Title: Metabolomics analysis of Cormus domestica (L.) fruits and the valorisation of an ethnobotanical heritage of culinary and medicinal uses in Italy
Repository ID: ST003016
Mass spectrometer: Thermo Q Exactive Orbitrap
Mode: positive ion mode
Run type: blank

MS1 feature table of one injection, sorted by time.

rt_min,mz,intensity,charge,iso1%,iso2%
11.42,929.2239,9.5e5,1,88,71
11.42,924.2686,6.0e5,-,-,-
11.42,926.2673,5.0e5,-,-,-
11.42,159.0154,4.7e5,-,-,-
11.43,795.2023,1.3e6,-,-,-
11.43,790.2468,1.1e6,1,64,58
11.43,796.2027,1.1e6,1,77,35
11.44,780.6340,7.3e5,-,-,-
11.45,381.3329,4.8e5,-,-,-
11.46,307.2240,4.4e5,-,-,-
11.47,439.3540,5.3e5,-,-,-
11.48,423.3441,5.6e5,-,-,-
11.49,465.3334,2.6e6,1,31,-
11.49,511.3299,6.7e5,-,-,-
11.49,839.6361,6.0e5,-,-,-
11.49,425.3384,1.9e6,1,36,-
11.49,488.4303,1.4e6,-,-,-
11.49,149.0229,1.3e6,-,-,-
11.49,486.4510,1.2e6,-,-,-
11.49,875.7296,1.2e6,-,-,-
11.49,517.3468,1.1e6,-,-,-
11.50,411.4304,5.3e5,-,-,-
11.50,82.9447,4.8e5,-,-,-
11.50,374.3387,2.5e6,1,26,-
11.50,433.3643,4.8e5,-,-,-
11.51,536.1646,1.7e6,1,41,28
11.51,408.9184,5.3e5,-,-,-
11.52,541.1197,9.0e5,1,45,-
11.53,435.3437,8.3e5,-,-,-
11.53,425.3614,7.4e5,-,-,-
11.53,481.2520,5.9e5,-,-,-
11.53,159.0154,4.9e5,-,-,-
11.54,506.4196,6.8e5,-,-,-
11.54,581.4380,5.3e5,-,-,-
11.54,276.2294,5.3e5,-,-,-
11.54,115.0364,5.1e5,-,-,-
11.55,405.3334,5.9e5,-,-,-
11.55,437.3593,9.3e5,-,-,-
11.55,794.6499,6.8e5,-,-,-
11.56,143.0699,4.3e5,-,-,-
11.56,155.1066,4.9e5,-,-,-
11.56,111.0203,4.6e5,-,-,-
11.57,444.4041,2.0e6,1,32,-
11.57,472.4353,1.8e6,1,32,-
11.57,149.0230,1.4e6,-,-,-
11.57,486.4510,8.9e5,-,-,-
11.57,1003.2422,4.9e5,-,-,-
11.57,362.3387,1.5e6,-,-,-
11.57,465.3334,1.5e6,1,32,-
11.57,162.9915,1.2e6,-,-,-
11.57,340.3569,9.6e5,-,-,-
11.57,479.2584,4.4e5,-,-,-
11.58,521.3803,1.2e6,-,-,-
11.58,463.3751,6.2e5,-,-,-
11.59,203.1274,5.2e5,-,-,-
11.60,441.3331,2.0e6,1,28,-
11.60,869.2210,1.1e6,-,-,-
11.60,870.2211,9.5e5,1,77,-
11.60,864.2654,7.7e5,1,73,67
11.60,218.9194,5.0e5,-,-,-
11.60,224.0343,4.7e5,-,-,-
11.60,537.5790,9.8e5,-,-,-
11.60,595.6489,7.9e5,-,-,-
11.60,299.2578,4.9e5,-,-,-
11.60,190.1258,4.3e5,-,-,-
11.62,536.5756,2.7e6,-,-,-
11.62,368.3881,2.1e6,1,28,-
11.62,390.3700,1.7e6,-,-,-
11.62,675.5887,5.9e5,-,-,-
11.63,558.5576,2.9e6,1,43,-
11.63,437.3594,8.3e5,-,-,-
11.63,201.0729,4.9e5,-,-,-
11.66,149.0181,9.4e5,-,-,-
11.66,394.4037,7.7e5,-,-,-
11.66,416.3856,6.7e5,-,-,-
11.66,167.0674,5.9e5,-,-,-
11.66,132.1017,4.9e5,-,-,-
11.68,159.1568,4.5e5,-,-,-
11.69,162.9914,1.3e6,-,-,-
11.70,251.1249,5.7e5,-,-,-
11.71,409.3281,1.4e6,-,-,-
11.72,76.0472,4.6e5,-,-,-
11.72,469.3281,2.0e6,1,35,-
11.73,376.3542,5.3e5,-,-,-
11.74,161.9692,4.5e5,-,-,-
11.74,654.2093,8.2e5,-,-,-
11.74,339.3448,4.8e5,-,-,-
11.74,199.1688,4.5e5,-,-,-
11.75,615.1387,1.9e6,1,58,45
11.75,638.2146,1.0e6,-,-,-
11.75,639.2147,7.4e5,-,-,-
11.75,159.0156,5.8e5,-,-,-
11.75,90.0912,4.4e5,-,-,-
11.76,162.9914,1.3e6,-,-,-
11.76,477.3909,6.4e5,-,-,-
11.76,303.8970,5.1e5,-,-,-
11.76,253.1042,4.5e5,-,-,-
11.77,203.0523,4.6e5,-,-,-
11.77,162.9913,1.4e6,-,-,-
11.77,202.1798,4.6e5,-,-,-
11.78,631.5738,1.3e6,1,43,-
11.79,943.2388,7.7e5,1,74,59
11.79,659.5208,6.7e5,-,-,-
11.79,449.3952,5.7e5,-,-,-
11.79,938.2836,4.9e5,-,-,-
11.79,111.0802,4.5e5,-,-,-
11.79,599.4271,5.5e5,-,-,-
11.80,691.5471,6.4e5,-,-,-
11.80,191.0311,5.6e5,-,-,-
11.80,191.0224,5.1e5,-,-,-
11.80,307.2240,4.5e5,-,-,-
11.82,159.1569,4.7e5,-,-,-
11.82,146.0026,4.5e5,-,-,-
11.82,155.1539,5.0e5,-,-,-
11.83,162.9914,1.4e6,-,-,-
11.86,658.5089,6.1e5,-,-,-
11.86,433.3643,5.0e5,-,-,-
11.86,155.1066,4.5e5,-,-,-
11.86,465.3908,7.2e5,-,-,-
11.86,450.8592,4.4e5,-,-,-
11.87,657.5053,1.3e6,-,-,-
11.87,549.4115,4.9e5,-,-,-
11.88,198.1273,4.8e5,-,-,-
11.88,368.3880,4.6e5,-,-,-
11.89,390.3699,1.2e6,-,-,-
11.89,167.0674,5.9e5,-,-,-
11.89,285.1668,4.7e5,-,-,-
11.89,116.9900,4.4e5,-,-,-
11.90,207.0986,5.1e5,-,-,-
11.90,240.9023,4.5e5,-,-,-
11.91,143.0697,4.7e5,-,-,-
11.92,383.3301,5.3e5,-,-,-
11.93,227.9692,4.5e5,-,-,-
11.93,162.9914,1.4e6,-,-,-
11.93,405.3121,5.7e5,-,-,-
11.94,167.0672,5.7e5,-,-,-
11.94,143.1064,4.8e5,-,-,-
11.94,473.3440,4.6e5,-,-,-
11.94,203.1273,4.5e5,-,-,-
11.94,770.8502,4.4e5,-,-,-
11.94,317.1143,4.4e5,-,-,-
11.95,259.0936,4.4e5,-,-,-
11.95,689.1574,1.7e6,1,68,49
11.95,712.2332,9.0e5,1,61,48
11.96,396.4194,1.0e6,-,-,-
11.96,418.4011,9.7e5,-,-,-
11.96,269.1355,5.7e5,-,-,-
11.96,190.1257,5.0e5,-,-,-
11.96,639.4948,5.0e5,-,-,-
11.97,155.0674,4.4e5,-,-,-
11.98,529.4947,2.2e6,1,36,-
11.98,717.5992,1.6e6,1,49,-
11.98,228.2318,5.4e5,-,-,-
11.99,556.5137,2.1e6,1,18,-
11.99,162.9913,1.3e6,-,-,-
11.99,571.4845,8.2e5,-,-,-
11.99,453.3693,5.7e5,-,-,-
11.99,705.5815,5.6e5,-,-,-
11.99,1017.2565,5.4e5,1,72,-
11.99,553.4583,5.2e5,-,-,-
11.99,115.0364,4.8e5,-,-,-
11.99,185.0779,4.8e5,-,-,-
11.99,550.5547,4.4e5,-,-,-
12.03,773.3427,1.0e6,-,-,-
12.03,325.2029,9.1e5,-,-,-
12.03,655.3173,8.2e5,-,-,-
12.03,345.7158,8.0e5,-,-,-
12.03,531.3859,5.3e5,-,-,-
12.03,473.3440,4.5e5,-,-,-
12.03,305.1381,2.6e6,1,17,-
12.03,341.2157,2.1e6,2,54,-
12.03,631.3500,1.6e6,1,38,-
12.03,705.3551,1.6e6,1,37,-
12.03,337.1640,1.6e6,1,30,-
12.03,225.0390,1.5e6,-,-,-
12.03,959.6562,1.3e6,1,60,-
12.03,663.3771,1.2e6,-,-,-
12.03,939.6877,1.0e6,1,53,-
12.03,634.5033,8.4e5,-,-,-
12.03,647.3998,7.4e5,1,43,-
12.03,699.3380,7.0e5,-,-,-
12.03,334.2082,7.0e5,-,-,-
12.03,207.0285,6.4e5,-,-,-
12.03,142.3438,6.4e5,-,-,-
12.03,847.5304,5.2e5,-,-,-
12.04,578.4412,1.2e6,-,-,-
12.04,193.0128,7.3e5,-,-,-
12.04,582.3851,6.3e5,-,-,-
12.04,533.5287,6.1e5,-,-,-
12.04,435.2732,5.5e5,-,-,-
12.04,165.0180,4.8e5,-,-,-
12.05,1043.7872,1.7e6,1,92,-
12.05,193.9954,6.0e5,-,-,-
12.05,520.4718,1.9e6,1,37,-
12.05,475.4137,9.9e5,-,-,-
12.05,504.4403,7.4e5,-,-,-
12.06,708.5107,2.9e6,1,46,-
12.06,565.3834,7.1e5,-,-,-
12.06,285.2420,5.0e5,-,-,-
12.06,209.0002,4.8e5,-,-,-
